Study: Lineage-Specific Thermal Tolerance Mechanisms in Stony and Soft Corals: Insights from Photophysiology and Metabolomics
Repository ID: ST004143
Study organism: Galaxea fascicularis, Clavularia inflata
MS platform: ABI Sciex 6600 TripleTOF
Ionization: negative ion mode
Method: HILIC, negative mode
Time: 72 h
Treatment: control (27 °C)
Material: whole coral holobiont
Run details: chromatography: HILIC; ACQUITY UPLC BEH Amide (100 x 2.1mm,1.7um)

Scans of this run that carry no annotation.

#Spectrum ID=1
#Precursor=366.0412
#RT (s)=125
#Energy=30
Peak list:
(80.966,4)
(136.006,5)
(166.017,100)
(193.026,12)
//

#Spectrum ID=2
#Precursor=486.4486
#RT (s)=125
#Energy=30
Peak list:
(59.014,100)
(94.982,9)
(120.041,42)
(138.053,11)
(141.012,23)
(183.082,39)
//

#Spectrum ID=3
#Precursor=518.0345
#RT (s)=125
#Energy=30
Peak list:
(79.955,6)
(156.062,12)
(157.993,15)
(172.004,12)
(172.014,6)
(265.071,13)
(318.083,6)
(325.312,8)
(345.019,100)
//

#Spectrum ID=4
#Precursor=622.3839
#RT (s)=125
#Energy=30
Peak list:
(329.249,11)
(501.279,8)
(514.225,5)
(514.243,22)
(544.323,7)
(562.301,26)
(577.240,5)
(578.242,93)
(594.385,14)
(595.377,100)
(595.482,7)
(622.380,71)
//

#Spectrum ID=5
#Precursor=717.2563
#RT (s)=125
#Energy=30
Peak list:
(94.980,95)
(351.126,100)
(363.116,18)
(512.124,77)
(577.241,47)
//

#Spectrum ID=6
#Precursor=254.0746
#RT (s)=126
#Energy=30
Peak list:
(40.020,84)
(61.987,100)
(79.958,28)
(84.009,45)
(139.056,33)
//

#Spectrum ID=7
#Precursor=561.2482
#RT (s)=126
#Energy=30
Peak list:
(61.987,5)
(148.012,6)
(156.066,4)
(193.036,7)
(210.039,10)
(236.108,33)
(247.168,5)
(253.097,8)
(263.113,8)
(265.177,24)
(319.085,6)
(345.003,6)
(346.096,34)
(436.216,14)
(436.276,100)
(452.111,18)
(462.296,44)
(498.166,11)
(515.283,11)
(534.312,19)
//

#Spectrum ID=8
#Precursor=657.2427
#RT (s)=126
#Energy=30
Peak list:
(513.247,4)
(577.245,100)
//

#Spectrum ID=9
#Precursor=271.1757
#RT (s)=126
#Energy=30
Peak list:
(61.990,9)
(94.986,22)
(118.026,62)
(137.076,54)
(154.100,43)
(253.171,91)
(253.179,100)
//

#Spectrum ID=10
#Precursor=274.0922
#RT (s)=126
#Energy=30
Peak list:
(40.019,5)
(42.000,9)
(61.988,54)
(66.013,7)
(66.034,12)
(78.035,5)
(81.034,8)
(84.045,8)
(92.015,16)
(94.980,7)
(95.013,20)
(109.015,17)
(109.029,32)
(110.024,8)
(120.011,19)
(123.049,12)
(124.017,11)
(124.046,4)
(136.004,13)
(138.021,19)
(138.056,100)
(139.036,9)
(152.035,87)
(167.031,9)
(188.002,21)
(211.057,24)
(211.064,29)
//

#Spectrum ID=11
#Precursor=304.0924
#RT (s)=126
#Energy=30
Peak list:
(61.989,33)
(201.031,59)
(229.024,42)
(231.020,42)
(241.014,86)
(259.057,100)
//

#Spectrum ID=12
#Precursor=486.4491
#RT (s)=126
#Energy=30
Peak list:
(59.014,100)
(94.980,16)
(267.261,13)
//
